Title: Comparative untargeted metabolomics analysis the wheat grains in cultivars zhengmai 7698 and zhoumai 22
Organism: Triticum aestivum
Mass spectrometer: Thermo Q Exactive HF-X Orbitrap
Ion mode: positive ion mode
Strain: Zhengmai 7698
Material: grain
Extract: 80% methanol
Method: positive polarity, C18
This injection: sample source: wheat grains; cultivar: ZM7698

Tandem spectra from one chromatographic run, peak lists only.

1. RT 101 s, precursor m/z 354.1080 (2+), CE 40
strong (>30%): 69.034 73.029 85.029 97.029 127.039 145.050 182.034 182.536 191.040 218.535 245.051 263.061 263.560 272.065 272.567 273.078
medium (5-30%): 191.542 264.076

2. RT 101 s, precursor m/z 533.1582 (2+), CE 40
strong (>30%): 85.029 127.039 145.050 277.001 279.001 399.043
medium (5-30%): 97.029 163.060 176.969 188.969 216.373 218.980 236.990 278.003 281.074 309.011 339.022 362.097

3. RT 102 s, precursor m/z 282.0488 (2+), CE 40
strong (>30%): 69.034 69.070 83.086 85.029 97.029 97.101 127.039 136.062 145.049 213.524 238.986 265.252
medium (5-30%): 57.070 213.550 247.242 279.000 280.001 300.965

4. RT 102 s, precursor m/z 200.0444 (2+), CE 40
strong (>30%): 141.050 156.074
medium (5-30%): 57.034 73.029 85.029 96.053 97.029 98.976 110.976 124.048 128.986 140.047 146.023 158.996 164.107 170.997 182.052 189.007

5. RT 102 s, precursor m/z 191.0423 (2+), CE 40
strong (>30%): 114.984 130.979 148.076 177.956
medium (5-30%): 56.966 90.948 98.976 110.976 132.995 144.958 145.065 145.967 148.990 158.974 162.969 163.977 176.984 176.998

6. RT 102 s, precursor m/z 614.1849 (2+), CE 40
strong (>30%): 216.494 272.066
medium (5-30%): 85.029 97.466 110.248 116.532 119.284 138.377 176.388 191.040 200.044 227.289 300.965 341.039 362.096 443.122 824.891

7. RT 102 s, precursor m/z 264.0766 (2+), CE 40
strong (>30%): 122.071
medium (5-30%): 57.034 69.034 73.029 81.045 85.029 97.029 118.086 119.090 127.039 144.048 145.050 155.019 174.045 183.050 185.030 245.051 264.076

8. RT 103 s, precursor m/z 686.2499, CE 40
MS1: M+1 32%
strong (>30%): 136.076 145.050 165.055 182.081 300.964
medium (5-30%): 85.029 149.082 178.015 208.095 225.018 427.493

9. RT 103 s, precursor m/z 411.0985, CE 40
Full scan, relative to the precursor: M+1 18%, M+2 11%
strong (>30%): 245.051
medium (5-30%): 119.019 129.003 143.019 155.019 161.029 167.019 173.030 185.029 197.030 214.955 246.053 249.046 263.060 275.062 305.070 365.092 411.095

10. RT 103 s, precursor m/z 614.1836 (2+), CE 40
strong (>30%): 272.065 300.935 300.976 362.097 443.118 711.352
medium (5-30%): 85.029 97.029 145.313 182.702 236.269 397.378 600.950 832.741

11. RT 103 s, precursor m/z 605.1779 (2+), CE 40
strong (>30%): 353.092
medium (5-30%): 126.255 127.039 182.034 191.038 219.018 221.525 225.670 263.061 272.065 297.350 300.960 336.629 353.593 407.126

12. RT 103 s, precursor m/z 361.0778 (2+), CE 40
strong (>30%): 69.034 85.029 97.029 127.039 145.049 191.039 200.044 272.065 277.000 281.071
medium (5-30%): 128.042 146.053 158.996 182.034 186.969 234.991 261.028 337.020

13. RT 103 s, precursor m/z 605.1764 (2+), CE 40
strong (>30%): 272.065 353.092
medium (5-30%): 182.034 182.997 191.039 200.045 227.799 261.029 263.059 300.971 353.594 362.060 710.117 886.692
weak (<5%): 85.029 97.029 111.763 127.040

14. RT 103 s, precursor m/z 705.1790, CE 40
strong (>30%): 214.067 705.183
medium (5-30%): 155.046 202.910 214.046 264.703 300.958 300.993 309.990 643.642

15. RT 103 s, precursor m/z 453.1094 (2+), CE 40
strong (>30%): 85.029 97.029 127.039 145.050 279.001 280.997 282.051
medium (5-30%): 69.034 190.966 217.480 220.976 236.991 238.986 280.003 281.553 339.023 341.018 401.039

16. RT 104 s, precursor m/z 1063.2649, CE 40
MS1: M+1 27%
strong (>30%): 114.136 208.796 232.918 300.955 535.793

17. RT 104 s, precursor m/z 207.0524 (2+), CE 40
strong (>30%): 85.029 98.976 116.964 146.060 147.044 164.071 170.996 189.103 214.240
medium (5-30%): 72.938 90.948 110.976 119.049 134.974 161.028 161.060 182.034 189.054

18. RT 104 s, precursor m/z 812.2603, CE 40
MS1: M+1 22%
strong (>30%): 232.885 300.977 347.339 625.898

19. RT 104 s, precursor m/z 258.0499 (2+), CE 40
strong (>30%): 104.107
medium (5-30%): 85.029 86.097 97.029 125.000 127.039 177.023 184.073 191.039 200.044 232.998
weak (<5%): 55.935 60.081 69.034 98.976 140.068 141.072 190.986

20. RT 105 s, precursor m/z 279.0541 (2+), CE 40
strong (>30%): 69.034 85.029 97.029 127.039 145.050 149.023 198.969 234.991 236.990 277.000
medium (5-30%): 132.958 160.974 186.969 213.417 213.444 216.980 218.979 276.004

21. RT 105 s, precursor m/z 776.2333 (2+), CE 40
strong (>30%): 112.709 143.768 184.074 221.517 221.539 221.562 272.068 300.931 300.980 1115.581
medium (5-30%): 249.043 343.918 688.989

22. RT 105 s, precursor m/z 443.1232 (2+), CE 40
strong (>30%): 272.065
medium (5-30%): 85.029 97.029 127.039 146.023 158.996 170.997 182.034 191.039 200.044 201.007 219.017 261.028 272.567 277.001 281.070 362.097 443.124

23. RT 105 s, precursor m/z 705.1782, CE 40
strong (>30%): 300.936 300.979 705.187
medium (5-30%): 121.887 306.283

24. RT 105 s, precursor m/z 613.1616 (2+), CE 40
strong (>30%): 216.532 216.557 300.967
medium (5-30%): 85.029 150.264 161.616 171.944 216.401 283.558 765.052 919.010 1059.667 1113.038

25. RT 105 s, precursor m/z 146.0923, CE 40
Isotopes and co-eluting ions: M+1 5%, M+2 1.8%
strong (>30%): 51.848 51.874 54.585 58.391 62.392 62.396 79.920 104.836 116.734 125.814

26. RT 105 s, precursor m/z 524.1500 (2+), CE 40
strong (>30%): 182.034 191.039 272.065 362.097 443.123 524.149
medium (5-30%): 85.029 127.039 182.081 182.996 200.044 201.007 213.966 219.018 261.028 272.567 353.091 443.625

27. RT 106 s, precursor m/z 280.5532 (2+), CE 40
strong (>30%): 69.034 85.029 97.029 127.039 145.050 198.969 234.990 277.001 279.001
medium (5-30%): 73.029 132.958 174.969 186.969 210.969 216.980 236.991 278.003 337.022

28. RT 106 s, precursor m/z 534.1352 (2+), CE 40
strong (>30%): 85.029 97.029 127.039 145.050 163.060 213.525 279.001 280.002 280.996 401.039
medium (5-30%): 190.965 238.985 300.968 341.017 362.596 399.043 400.043 563.092

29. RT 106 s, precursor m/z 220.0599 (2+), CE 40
strong (>30%): 55.935 58.066 72.081 72.938 85.029 98.976 116.964 118.943 135.945 160.061 170.997 174.113 177.957 191.972 192.017 200.045 205.951 217.778

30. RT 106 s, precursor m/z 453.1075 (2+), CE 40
strong (>30%): 69.034 85.029 97.029 127.039 145.049 214.591 279.001 280.996 282.049 300.965
medium (5-30%): 136.061 214.566 236.990 238.986 280.002 281.553 341.018 401.040

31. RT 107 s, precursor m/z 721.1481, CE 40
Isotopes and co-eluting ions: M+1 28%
strong (>30%): 137.035 174.900 187.917 198.969 277.000 300.970 337.021 669.394

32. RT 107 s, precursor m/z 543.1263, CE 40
strong (>30%): 543.132
medium (5-30%): 381.079
weak (<5%): 85.029 98.976 110.976 170.996 182.997 201.008 219.018 261.028 276.999 279.039 285.198 300.964 321.049 363.066 381.026 423.080

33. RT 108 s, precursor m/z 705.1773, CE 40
strong (>30%): 216.229 705.185
medium (5-30%): 125.839 228.892 297.037 300.964 317.089 328.399

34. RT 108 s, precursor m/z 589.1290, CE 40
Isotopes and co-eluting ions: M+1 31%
strong (>30%): 170.997 201.007 219.017 261.028 277.001 279.039 321.049 423.081
medium (5-30%): 98.975 110.976 132.958 182.998 198.969 234.990 300.943 300.988 307.011 543.122

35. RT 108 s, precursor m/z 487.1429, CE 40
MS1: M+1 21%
strong (>30%): 487.138
medium (5-30%): 85.029 87.125 97.029 127.039 144.957 145.050 153.025 220.059 225.122 274.305 277.000 293.111 300.949 365.200 378.029 387.173 401.819

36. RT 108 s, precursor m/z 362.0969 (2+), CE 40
strong (>30%): 85.029 127.039 145.049 191.039 200.044 272.066 281.071
medium (5-30%): 69.034 97.029 158.997 170.996 182.033 201.007 214.093 261.028 279.001 281.573 362.097

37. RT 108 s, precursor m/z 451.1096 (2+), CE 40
strong (>30%): 85.029 97.029 127.039 145.050 186.969 277.001 280.052 337.022 397.043
medium (5-30%): 69.034 174.969 198.969 216.979 234.990 279.002 289.058 300.943 307.008

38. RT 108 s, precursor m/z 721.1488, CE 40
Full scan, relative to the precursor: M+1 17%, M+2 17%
strong (>30%): 215.941 215.966 277.000 300.978
medium (5-30%): 56.967 127.832 170.976 186.969 190.215 234.990 300.945 307.009 310.854 348.375 379.035 397.040 555.697

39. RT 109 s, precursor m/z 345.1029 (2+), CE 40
strong (>30%): 85.029 97.029 127.039 214.232 245.050 255.071 264.076 264.579 300.969
medium (5-30%): 57.034 69.034 145.049 166.050 174.046 183.051 184.062 185.030 214.207

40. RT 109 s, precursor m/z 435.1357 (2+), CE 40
strong (>30%): 85.029 127.039 214.111 245.051 264.077
medium (5-30%): 69.034 97.029 145.050 155.019 214.138 254.955 264.577 272.967 273.082 277.001 279.004 300.962 354.104

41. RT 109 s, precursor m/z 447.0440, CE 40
strong (>30%): 136.062 280.996
medium (5-30%): 178.966 190.964 202.964 220.977 238.986 287.959 292.993 300.969 304.960 311.008 401.039

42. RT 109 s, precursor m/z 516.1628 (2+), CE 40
strong (>30%): 85.029 97.029 127.039 145.050 174.045 213.598 213.636 221.548 245.051 264.075 345.103 354.108 434.622 435.129
medium (5-30%): 213.564 213.676 221.526 353.594

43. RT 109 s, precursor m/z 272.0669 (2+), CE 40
strong (>30%): 182.033 191.039 200.044 272.065
medium (5-30%): 57.034 73.029 85.029 97.029 98.976 119.018 146.023 158.996 161.028 170.996 201.007 219.017 261.028 263.059

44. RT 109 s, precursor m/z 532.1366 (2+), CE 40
strong (>30%): 85.029 127.039 145.050 186.970 217.624 277.001 280.052 337.022 397.044
medium (5-30%): 97.029 163.060 198.970 210.969 216.980 234.991 307.012 361.077 559.095

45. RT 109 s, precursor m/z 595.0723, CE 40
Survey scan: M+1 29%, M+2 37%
strong (>30%): 186.969 216.808 277.001 337.021 397.043
medium (5-30%): 62.999 67.956 112.062 136.061 174.969 198.968 210.968 216.980 234.990 300.971

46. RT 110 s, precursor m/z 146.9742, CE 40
strong (>30%): 90.948 91.055 119.049 128.957

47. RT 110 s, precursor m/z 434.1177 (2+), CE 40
strong (>30%): 85.029 97.029 127.039 182.034 191.039 215.443 215.470 263.060 264.077 272.065 353.091 434.114
medium (5-30%): 62.390 69.034 110.060 279.001 300.971 353.595

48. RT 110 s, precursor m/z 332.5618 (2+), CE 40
strong (>30%): 108.081 123.055 124.039 136.062 152.071 214.224
medium (5-30%): 85.029 97.029 98.976 109.029 134.060 170.081 232.084 236.045 300.951 314.122 348.069 428.036

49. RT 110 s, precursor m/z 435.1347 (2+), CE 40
strong (>30%): 85.029 97.029 127.039 145.050 215.300 215.326 245.050 254.954 264.077 277.000 279.000 300.967 353.592
medium (5-30%): 234.990 264.579 272.065 272.964 273.082

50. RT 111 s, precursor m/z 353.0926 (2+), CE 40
strong (>30%): 182.034 191.039 272.065 353.092
medium (5-30%): 57.034 69.034 85.029 97.029 127.039 158.997 170.997 182.997 200.044 201.007 219.018 261.028 263.060 272.567

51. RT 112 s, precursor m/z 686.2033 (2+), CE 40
strong (>30%): 214.207
medium (5-30%): 112.480 118.263 182.033 191.039 214.181 272.064 300.949 307.015 353.091 458.731 579.565 752.939 1283.481

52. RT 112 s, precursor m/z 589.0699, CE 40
strong (>30%): 98.976 261.029 277.001 321.049 423.080
medium (5-30%): 132.958 170.997 174.969 186.970 198.969 201.007 219.018 234.991 300.948 300.979 307.013 427.017 543.120

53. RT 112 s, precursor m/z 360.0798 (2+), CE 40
strong (>30%): 69.034 85.029 97.029 127.039 145.050 277.001
medium (5-30%): 163.060 186.969 198.969 210.970 216.420 216.980 234.990 279.553 280.052 307.012 337.021 397.042

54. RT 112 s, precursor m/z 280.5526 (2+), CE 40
strong (>30%): 69.034 85.029 97.029 127.039 145.050 186.968 198.969 208.883 234.990 277.001 279.001
medium (5-30%): 132.958 174.969 216.979 218.046 226.894 236.991 262.129

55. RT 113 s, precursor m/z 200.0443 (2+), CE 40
strong (>30%): 141.050
medium (5-30%): 55.935 85.029 95.049 96.053 98.976 110.976 124.048 126.027 140.047 146.023 156.074 164.107 170.996 182.053 183.912 201.922
weak (<5%): 160.014

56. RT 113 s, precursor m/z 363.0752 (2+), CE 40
strong (>30%): 85.029 127.039 152.057 280.996
medium (5-30%): 69.034 97.029 145.049 214.993 215.019 238.987 260.985 279.001 280.002 282.050 288.979 300.975 311.006 401.038

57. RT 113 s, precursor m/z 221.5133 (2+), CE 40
strong (>30%): 58.066
medium (5-30%): 104.107 148.076 160.076 161.961
weak (<5%): 55.935 72.938 74.061 90.948 300.983

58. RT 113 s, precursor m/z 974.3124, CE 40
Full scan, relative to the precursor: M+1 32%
strong (>30%): 300.957 709.424
medium (5-30%): 98.105 951.573

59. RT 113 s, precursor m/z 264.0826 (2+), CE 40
strong (>30%): 118.086 119.090 122.071
medium (5-30%): 72.938 81.045 85.029 97.029 127.039 144.048 146.092 147.096 155.019 174.045 183.050 191.972 208.883 219.171 245.051

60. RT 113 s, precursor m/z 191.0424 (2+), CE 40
strong (>30%): 114.984 130.979 144.958 145.967 148.076 148.990 162.969 176.985 177.957
medium (5-30%): 70.959 72.938 90.948 100.969 116.964 132.995 145.065 158.974 163.977

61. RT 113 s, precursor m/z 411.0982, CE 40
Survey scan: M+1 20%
strong (>30%): 185.030 245.051
medium (5-30%): 101.009 119.019 129.003 143.019 155.019 161.030 167.019 173.030 197.030 216.925 227.040 249.045 275.061 305.072 365.092 411.100

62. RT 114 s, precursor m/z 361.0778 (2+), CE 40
strong (>30%): 69.034 85.029 127.039 145.050 198.969 234.990 277.000
medium (5-30%): 97.029 132.959 186.969 216.980 279.001 280.052 281.073 307.011 337.022 361.075 397.043

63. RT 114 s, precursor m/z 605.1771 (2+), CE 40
strong (>30%): 300.966 353.092 353.593
medium (5-30%): 98.541 114.935 126.159 170.111 182.033 191.038 243.583 261.029 272.064 328.990 623.617 711.141

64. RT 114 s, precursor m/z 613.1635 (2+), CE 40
strong (>30%): 217.645 217.672 277.000 300.961
medium (5-30%): 116.289 818.544

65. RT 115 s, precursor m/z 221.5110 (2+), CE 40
strong (>30%): 58.066
medium (5-30%): 104.107 148.076 160.076 161.961 214.173
weak (<5%): 74.061 194.012 207.966

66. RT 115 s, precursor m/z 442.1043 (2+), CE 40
strong (>30%): 85.029 127.039 198.969 215.806 272.066 276.004 277.001 307.010
medium (5-30%): 97.029 145.050 182.034 191.040 197.973 216.980 234.990 280.051 288.999 300.969

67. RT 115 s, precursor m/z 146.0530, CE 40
strong (>30%): 62.381 87.343

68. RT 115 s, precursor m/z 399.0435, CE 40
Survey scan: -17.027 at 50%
strong (>30%): 236.990 279.001
medium (5-30%): 72.030 101.978 188.970 218.982 300.960 309.011 309.945

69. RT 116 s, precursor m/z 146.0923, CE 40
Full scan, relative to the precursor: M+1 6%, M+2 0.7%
strong (>30%): 59.207 67.977 82.946 116.659

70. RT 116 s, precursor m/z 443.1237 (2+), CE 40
strong (>30%): 191.039 272.065 277.001 362.097
medium (5-30%): 69.034 85.029 127.039 174.970 182.034 198.969 200.044 216.979 234.989 272.566 281.072 307.011 397.045 443.122

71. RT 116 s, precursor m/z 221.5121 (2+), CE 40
strong (>30%): 58.066
medium (5-30%): 104.107 148.076 161.961
weak (<5%): 59.069 74.061 90.948 160.076 175.977 207.967 216.429

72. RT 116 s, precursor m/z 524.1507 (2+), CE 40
strong (>30%): 85.029 97.029 127.039 136.062 182.033 191.039 272.065 300.948 353.092 362.095 443.124 524.148
medium (5-30%): 145.050 170.997 182.082 200.045 353.593 443.626

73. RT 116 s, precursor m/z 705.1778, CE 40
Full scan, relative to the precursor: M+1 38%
strong (>30%): 217.808 300.956 705.186
medium (5-30%): 106.988 201.009 248.797 335.183 531.446 544.346 549.358 599.011 628.446

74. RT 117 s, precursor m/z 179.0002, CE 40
strong (>30%): 76.022
medium (5-30%): 58.996 74.953 86.990 90.948 116.017 118.943 132.979 136.953 144.011 162.022
weak (<5%): 104.964 147.044 150.990
